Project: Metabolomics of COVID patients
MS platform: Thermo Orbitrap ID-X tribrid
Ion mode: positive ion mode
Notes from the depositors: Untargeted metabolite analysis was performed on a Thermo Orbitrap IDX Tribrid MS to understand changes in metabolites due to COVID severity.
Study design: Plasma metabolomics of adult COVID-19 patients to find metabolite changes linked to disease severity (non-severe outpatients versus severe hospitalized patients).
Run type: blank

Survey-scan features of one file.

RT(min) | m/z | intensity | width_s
10.52 | 368.425 | 3.3e5 | 6
10.52 | 355.246 | 3.3e5 | 16
10.52 | 223.169 | 3.1e5 | 17
10.52 | 113.060 | 3.1e5 | 12
10.52 | 153.091 | 2.9e5 | 11
10.52 | 345.336 | 2.9e5 | 13
10.52 | 109.065 | 2.9e5 | 62
10.52 | 311.258 | 2.7e5 | 8
10.52 | 451.303 | 2.5e5 | 8
10.52 | 363.251 | 2.4e5 | 14
10.52 | 135.117 | 2.3e5 | 5
10.52 | 467.298 | 2.2e5 | 9
10.52 | 336.223 | 2.0e5 | 13
10.52 | 177.127 | 1.9e5 | 3
10.52 | 325.144 | 1.8e5 | 2
10.52 | 101.010 | 1.7e5 | 5
10.52 | 325.236 | 1.7e5 | 3
10.52 | 267.033 | 1.6e5 | 3
10.53 | 339.251 | 1.3e6 | 6
10.53 | 229.086 | 9.4e5 | 4
10.53 | 355.266 | 9.3e5 | 20
10.53 | 88.953 | 7.6e5 | 6
10.53 | 188.164 | 5.4e5 | 4
10.53 | 414.358 | 3.2e5 | 9
10.53 | 251.200 | 3.0e5 | 11
10.53 | 413.269 | 2.8e5 | 13
10.53 | 449.287 | 2.7e5 | 8
10.53 | 347.125 | 2.6e5 | 4
10.53 | 420.296 | 2.6e5 | 5
10.53 | 163.148 | 2.6e5 | 8
10.53 | 83.086 | 2.5e5 | 19
10.53 | 165.091 | 2.5e5 | 6
10.53 | 267.172 | 2.4e5 | 2
10.53 | 427.285 | 2.4e5 | 16
10.53 | 433.293 | 2.4e5 | 8
10.53 | 443.280 | 2.2e5 | 12
10.53 | 221.190 | 2.1e5 | 19
10.53 | 247.167 | 2.1e5 | 9
10.53 | 463.303 | 2.0e5 | 8
10.53 | 280.227 | 1.8e5 | 2
10.53 | 283.152 | 1.8e5 | 2
10.53 | 251.089 | 1.7e5 | 9
10.53 | 237.079 | 1.5e5 | 2
10.53 | 351.091 | 6.5e5 | 7
10.53 | 115.075 | 3.7e5 | 48
10.53 | 263.237 | 3.1e5 | 12
10.53 | 197.117 | 2.7e5 | 11
10.53 | 383.259 | 2.5e5 | 22
10.53 | 275.162 | 2.4e5 | 4
10.53 | 124.972 | 1.7e5 | 5
10.53 | 76.076 | 1.4e5 | 4
10.54 | 243.136 | 5.5e5 | 5
10.54 | 181.159 | 5.2e5 | 5
10.54 | 343.295 | 4.3e5 | 4
10.54 | 349.271 | 4.0e5 | 4
10.54 | 291.193 | 3.9e5 | 9
10.54 | 282.251 | 3.9e5 | 18
10.54 | 223.206 | 2.5e5 | 6
10.54 | 245.175 | 2.1e5 | 7
10.54 | 241.198 | 1.9e5 | 11
10.54 | 309.279 | 1.7e5 | 3
10.55 | 291.230 | 1.5e6 | 3
10.55 | 123.081 | 1.4e6 | 63
10.55 | 365.136 | 9.7e5 | 4
10.55 | 279.232 | 8.2e5 | 13
10.55 | 221.151 | 6.0e5 | 4
10.55 | 163.075 | 5.1e5 | 4
10.55 | 105.040 | 4.8e5 | 2
10.55 | 407.277 | 4.6e5 | 8
10.55 | 395.277 | 4.5e5 | 9
10.55 | 379.282 | 3.4e5 | 6
10.55 | 341.194 | 3.3e5 | 11
10.55 | 411.273 | 2.7e5 | 15
10.55 | 395.240 | 2.7e5 | 21
10.55 | 359.298 | 2.6e5 | 8
10.55 | 347.256 | 2.6e5 | 6
10.55 | 410.277 | 2.0e5 | 6
10.55 | 337.235 | 1.5e6 | 18
10.55 | 269.248 | 1.5e6 | 4
10.55 | 283.188 | 1.2e6 | 4
10.55 | 313.274 | 9.9e5 | 6
10.55 | 421.293 | 4.1e5 | 8
10.55 | 283.227 | 3.1e5 | 7
10.55 | 336.129 | 2.7e5 | 3
10.55 | 187.133 | 2.4e5 | 4
10.55 | 311.240 | 1.7e5 | 3
10.55 | 211.206 | 1.4e5 | 3
10.56 | 136.954 | 2.3e6 | 8
10.56 | 269.211 | 7.3e5 | 7
10.56 | 421.233 | 6.6e5 | 3
10.56 | 343.266 | 6.0e5 | 24
10.56 | 225.221 | 2.8e5 | 11
10.56 | 381.261 | 2.5e5 | 21
10.56 | 325.256 | 2.0e5 | 10
10.56 | 437.288 | 1.9e5 | 3
10.56 | 261.100 | 1.8e5 | 3
10.56 | 161.096 | 1.7e5 | 3
10.57 | 267.157 | 6.9e5 | 10
10.57 | 313.144 | 6.8e5 | 3
10.57 | 399.251 | 6.5e5 | 3
10.57 | 342.290 | 5.4e5 | 16
10.57 | 225.185 | 5.1e5 | 11
10.57 | 265.215 | 2.5e5 | 9
10.57 | 361.313 | 2.5e5 | 19
10.57 | 259.175 | 2.3e5 | 2
10.57 | 75.026 | 2.1e5 | 28
10.57 | 447.308 | 1.6e5 | 3
10.57 | 423.309 | 1.6e5 | 3
10.57 | 157.122 | 1.5e5 | 6
10.57 | 335.126 | 1.3e6 | 4
10.57 | 163.039 | 9.1e5 | 5
10.57 | 458.324 | 6.9e5 | 3
10.57 | 271.227 | 6.1e5 | 6
10.57 | 91.054 | 4.9e5 | 4
10.57 | 415.285 | 4.5e5 | 13
10.57 | 365.266 | 4.4e5 | 8
10.57 | 123.117 | 4.3e5 | 27
10.57 | 305.209 | 2.8e5 | 10
10.57 | 293.126 | 2.6e5 | 8
10.57 | 261.125 | 2.5e5 | 3
10.57 | 307.152 | 2.3e5 | 15
10.57 | 151.148 | 2.1e5 | 15
10.57 | 343.246 | 2.0e5 | 2
10.57 | 255.120 | 1.9e5 | 2
10.57 | 107.086 | 1.9e5 | 27
10.57 | 222.183 | 1.7e5 | 2
10.57 | 191.179 | 1.7e5 | 7
10.57 | 370.355 | 1.6e5 | 2
10.58 | 255.232 | 1.1e6 | 6
10.58 | 205.086 | 1.0e6 | 4
10.58 | 357.282 | 9.4e5 | 28
10.58 | 295.226 | 5.9e5 | 8
10.58 | 323.277 | 3.8e5 | 25
10.58 | 299.220 | 3.0e5 | 4
10.58 | 181.050 | 2.6e5 | 5
10.58 | 237.079 | 2.2e5 | 18
10.58 | 347.134 | 2.1e5 | 3
10.58 | 177.164 | 1.7e5 | 4
10.58 | 381.084 | 1.7e5 | 3
10.58 | 297.261 | 1.6e5 | 2
10.59 | 293.209 | 1.7e6 | 6
10.59 | 200.201 | 1.3e6 | 3
10.59 | 285.243 | 1.1e6 | 5
10.59 | 338.233 | 4.3e5 | 4
10.59 | 367.246 | 4.1e5 | 14
10.59 | 237.185 | 4.0e5 | 2
10.59 | 169.086 | 3.7e5 | 2
10.59 | 239.237 | 3.2e5 | 12
10.59 | 398.278 | 3.1e5 | 12
10.59 | 363.112 | 2.7e5 | 4
10.59 | 383.128 | 2.2e5 | 2
10.59 | 405.298 | 2.2e5 | 12
10.59 | 475.340 | 1.5e5 | 4
10.59 | 409.274 | 6.7e5 | 21
10.59 | 253.216 | 6.6e5 | 19
10.59 | 339.289 | 5.7e5 | 4
10.59 | 485.113 | 4.9e5 | 3
10.59 | 105.040 | 4.4e5 | 4
10.59 | 221.154 | 4.1e5 | 2
10.59 | 237.221 | 3.7e5 | 18
10.59 | 398.363 | 3.0e5 | 3
10.59 | 435.308 | 2.9e5 | 15
10.59 | 315.195 | 2.4e5 | 4
10.59 | 327.252 | 2.2e5 | 21
10.59 | 223.064 | 2.1e5 | 3
10.59 | 370.331 | 2.1e5 | 6
10.59 | 285.225 | 1.9e5 | 3
10.59 | 321.167 | 1.9e5 | 5
10.59 | 445.120 | 1.6e5 | 3
10.59 | 280.235 | 1.6e5 | 8
10.60 | 351.251 | 5.6e5 | 14
10.60 | 361.271 | 3.6e5 | 5
10.60 | 428.373 | 3.1e5 | 4
10.60 | 183.138 | 2.1e5 | 18
10.60 | 356.270 | 2.1e5 | 17
10.60 | 465.319 | 1.9e5 | 8
10.61 | 239.201 | 5.0e5 | 10
10.61 | 251.200 | 3.1e5 | 6
10.61 | 257.193 | 2.7e5 | 9
10.61 | 163.112 | 2.2e5 | 13
10.61 | 255.178 | 2.1e5 | 6
10.61 | 356.316 | 2.0e5 | 6
10.61 | 363.214 | 1.9e5 | 8
10.61 | 463.340 | 1.8e5 | 10
10.61 | 463.131 | 1.7e5 | 3
10.61 | 274.201 | 1.6e5 | 8
10.62 | 207.174 | 3.0e5 | 6
10.62 | 522.597 | 2.9e5 | 4
10.62 | 267.232 | 2.4e5 | 11
10.62 | 263.125 | 2.0e5 | 5
10.62 | 392.313 | 2.0e5 | 5
10.62 | 371.183 | 2.0e5 | 3
10.62 | 255.196 | 1.9e5 | 4
10.62 | 391.283 | 4.4e5 | 6
10.62 | 337.256 | 3.7e5 | 18
10.62 | 320.228 | 2.6e5 | 17
10.62 | 403.232 | 2.5e5 | 3
10.62 | 97.101 | 2.1e5 | 28
10.62 | 671.619 | 2.0e5 | 10
10.62 | 311.183 | 1.8e5 | 2
10.62 | 298.274 | 1.7e5 | 2
10.62 | 215.053 | 1.6e5 | 5
10.62 | 333.241 | 1.4e5 | 5
10.63 | 395.295 | 8.0e5 | 28
10.63 | 425.215 | 7.5e5 | 4
10.63 | 204.142 | 6.7e5 | 3
10.63 | 195.174 | 4.7e5 | 11
10.63 | 462.306 | 4.6e5 | 4
10.63 | 425.109 | 4.3e5 | 5
10.63 | 429.301 | 4.2e5 | 14
10.63 | 269.193 | 3.4e5 | 7
10.63 | 269.211 | 3.3e5 | 2
10.63 | 412.293 | 2.5e5 | 13
10.63 | 358.285 | 2.4e5 | 25
10.63 | 336.259 | 2.1e5 | 14
10.63 | 493.350 | 2.0e5 | 8
10.63 | 273.185 | 1.8e5 | 4
10.63 | 477.355 | 1.7e5 | 4
10.63 | 153.127 | 1.4e5 | 4
10.64 | 343.303 | 1.1e6 | 21
10.64 | 267.268 | 1.0e6 | 21
10.64 | 315.157 | 5.2e5 | 6
10.64 | 399.290 | 5.2e5 | 17
10.64 | 105.040 | 4.6e5 | 6
10.64 | 456.405 | 2.7e5 | 7
10.64 | 249.258 | 2.6e5 | 12
10.64 | 383.241 | 2.4e5 | 9
10.64 | 255.214 | 2.2e5 | 18
10.64 | 211.206 | 1.8e5 | 3
10.64 | 343.284 | 1.6e5 | 18
10.64 | 103.007 | 1.5e5 | 2
10.64 | 281.048 | 1.5e5 | 2
10.64 | 329.251 | 1.4e5 | 6
10.64 | 341.287 | 2.6e6 | 30
10.64 | 339.271 | 2.5e6 | 21
10.64 | 397.274 | 1.3e6 | 19
10.64 | 121.068 | 5.8e5 | 41
10.64 | 372.347 | 5.2e5 | 7
10.64 | 293.175 | 5.0e5 | 6
10.64 | 394.329 | 4.6e5 | 6
10.64 | 397.331 | 3.2e5 | 6
10.64 | 394.282 | 2.5e5 | 14
10.64 | 393.298 | 2.5e5 | 10
10.64 | 167.107 | 2.2e5 | 32
10.64 | 123.983 | 2.2e5 | 5
10.64 | 360.238 | 2.2e5 | 10
10.64 | 353.193 | 1.9e5 | 5
10.64 | 183.174 | 1.7e5 | 5
10.64 | 455.225 | 1.5e5 | 4
10.65 | 355.303 | 1.4e6 | 47
10.65 | 297.243 | 1.3e6 | 23
10.65 | 241.216 | 8.1e5 | 15
10.65 | 353.266 | 3.6e5 | 8
10.65 | 413.306 | 3.1e5 | 22
10.65 | 203.143 | 2.7e5 | 4
10.65 | 320.207 | 1.6e5 | 5
10.66 | 273.206 | 2.9e6 | 4
10.66 | 231.159 | 4.4e5 | 4
10.66 | 449.324 | 3.2e5 | 6
10.66 | 199.133 | 2.7e5 | 3
10.66 | 251.237 | 1.7e5 | 4
10.66 | 319.225 | 1.2e6 | 23
10.66 | 419.314 | 6.8e5 | 6
10.66 | 263.198 | 5.5e5 | 10
10.66 | 122.096 | 5.2e5 | 52
10.66 | 281.209 | 4.1e5 | 12
10.66 | 271.209 | 3.4e5 | 8
10.66 | 332.207 | 2.6e5 | 23
10.66 | 217.105 | 1.9e5 | 10
10.66 | 401.230 | 1.6e5 | 4
10.66 | 269.100 | 1.5e5 | 9
10.67 | 258.243 | 3.7e5 | 2
10.67 | 357.261 | 2.7e5 | 4
10.67 | 170.978 | 1.9e5 | 5
10.67 | 281.193 | 1.7e5 | 4
10.67 | 348.238 | 1.7e5 | 4
10.67 | 413.215 | 1.6e5 | 3
10.67 | 157.085 | 1.5e5 | 6
10.67 | 149.096 | 1.4e5 | 4
10.68 | 199.169 | 1.2e6 | 4
10.68 | 74.097 | 6.4e5 | 70
10.68 | 107.052 | 5.3e5 | 41
10.68 | 111.117 | 5.3e5 | 5
10.68 | 306.249 | 4.1e5 | 24
10.68 | 69.070 | 3.5e5 | 7
10.68 | 421.329 | 2.8e5 | 10
10.68 | 425.306 | 2.4e5 | 20
10.68 | 404.264 | 2.4e5 | 27
10.68 | 357.158 | 2.0e5 | 3
10.68 | 436.305 | 2.0e5 | 3
10.68 | 439.230 | 2.0e5 | 3
10.68 | 341.323 | 1.6e5 | 8
10.68 | 135.962 | 1.5e5 | 3
10.68 | 401.288 | 1.4e5 | 3
10.68 | 379.264 | 1.5e6 | 19
10.68 | 399.214 | 3.1e5 | 6
10.68 | 375.329 | 2.8e5 | 18
10.68 | 251.201 | 2.6e5 | 7
10.68 | 269.230 | 2.0e5 | 18
10.68 | 409.256 | 1.8e5 | 6
10.68 | 287.222 | 1.7e5 | 4
10.68 | 167.143 | 1.5e5 | 4
10.69 | 393.279 | 1.2e6 | 18
10.69 | 381.279 | 1.1e6 | 24
10.69 | 340.275 | 5.0e5 | 19
10.69 | 371.101 | 3.6e5 | 5
10.69 | 391.318 | 3.4e5 | 4
10.69 | 374.254 | 2.0e5 | 26
10.69 | 241.180 | 2.0e5 | 10
10.69 | 385.226 | 1.8e5 | 4
10.69 | 279.102 | 1.8e5 | 5
10.69 | 383.167 | 1.8e5 | 4
10.69 | 389.302 | 1.7e5 | 4
10.69 | 171.138 | 1.6e5 | 8
10.70 | 323.256 | 2.0e6 | 6
10.70 | 305.245 | 2.0e6 | 27
10.70 | 491.168 | 9.1e5 | 3
10.70 | 469.186 | 8.0e5 | 4
10.70 | 265.253 | 6.1e5 | 13
10.70 | 307.261 | 5.0e5 | 16
10.70 | 297.204 | 4.9e5 | 8
10.70 | 247.242 | 2.7e5 | 15
10.70 | 376.233 | 2.5e5 | 33
10.70 | 100.112 | 2.2e5 | 33
10.70 | 311.240 | 1.7e5 | 2
10.70 | 313.162 | 1.7e5 | 3
10.70 | 265.085 | 1.7e5 | 39
10.70 | 151.045 | 1.6e5 | 2
10.70 | 443.240 | 1.5e5 | 3
10.70 | 225.091 | 1.2e6 | 4
10.70 | 299.258 | 8.3e5 | 7
10.70 | 327.272 | 8.0e5 | 21
10.70 | 267.174 | 5.3e5 | 5
10.70 | 212.053 | 4.4e5 | 3
10.70 | 416.355 | 4.1e5 | 11
10.70 | 106.086 | 3.7e5 | 32
10.70 | 396.298 | 3.4e5 | 10
10.70 | 371.327 | 3.3e5 | 3
10.70 | 209.190 | 3.1e5 | 13
10.70 | 550.629 | 2.9e5 | 5
10.70 | 399.347 | 2.6e5 | 26
10.70 | 384.298 | 2.5e5 | 15
10.70 | 266.256 | 2.5e5 | 3
10.70 | 344.306 | 2.4e5 | 19
10.70 | 165.091 | 2.0e5 | 3
10.70 | 329.157 | 1.8e5 | 5
10.70 | 229.180 | 1.7e5 | 5
10.70 | 409.220 | 1.7e5 | 5
10.70 | 132.943 | 1.6e5 | 5
10.70 | 277.141 | 1.6e5 | 2
10.70 | 370.355 | 1.6e5 | 4
10.70 | 392.264 | 1.5e5 | 6
10.71 | 411.290 | 9.3e5 | 24
10.71 | 367.264 | 7.6e5 | 11
10.71 | 399.272 | 3.5e5 | 2
10.71 | 349.271 | 2.0e5 | 18
10.71 | 230.890 | 1.8e5 | 43
10.71 | 197.117 | 1.6e5 | 2
10.71 | 143.107 | 1.4e5 | 4
10.72 | 102.091 | 3.1e5 | 41
10.72 | 289.156 | 2.0e5 | 2
10.72 | 237.149 | 1.9e5 | 8
10.72 | 463.376 | 1.4e5 | 3
10.72 | 321.240 | 2.6e6 | 5
10.72 | 313.274 | 1.4e6 | 5
10.72 | 397.311 | 1.0e6 | 42
10.72 | 311.295 | 9.6e5 | 4
10.72 | 429.261 | 4.7e5 | 8
10.72 | 356.306 | 3.7e5 | 39
10.72 | 437.324 | 3.1e5 | 6
10.72 | 123.047 | 2.9e5 | 24
10.72 | 422.245 | 1.9e5 | 4
10.72 | 341.194 | 1.4e5 | 6
10.73 | 325.292 | 3.4e6 | 51
10.73 | 333.277 | 1.1e6 | 3
10.73 | 363.220 | 1.1e6 | 3
10.73 | 169.086 | 4.5e5 | 11
10.73 | 251.047 | 3.8e5 | 3
10.73 | 407.313 | 3.4e5 | 5
10.73 | 323.295 | 2.9e5 | 4
10.73 | 379.215 | 2.8e5 | 3
10.73 | 433.353 | 2.0e5 | 10
10.73 | 346.222 | 1.9e5 | 20
10.73 | 234.958 | 1.8e5 | 8
10.73 | 455.225 | 1.5e5 | 6
10.74 | 363.287 | 1.2e6 | 4
10.74 | 277.214 | 4.2e5 | 16
10.74 | 380.266 | 3.0e5 | 8
10.74 | 385.202 | 2.5e5 | 3
10.74 | 223.206 | 2.4e5 | 16
10.74 | 401.197 | 2.3e5 | 3
10.74 | 407.277 | 2.2e5 | 4
10.74 | 241.068 | 1.9e5 | 5
10.74 | 107.972 | 1.7e5 | 9
10.74 | 316.212 | 1.6e5 | 4
10.74 | 427.246 | 7.1e5 | 8
10.74 | 369.281 | 5.7e5 | 19
10.74 | 464.337 | 4.2e5 | 8
10.74 | 183.102 | 4.2e5 | 23
10.74 | 423.290 | 3.6e5 | 15
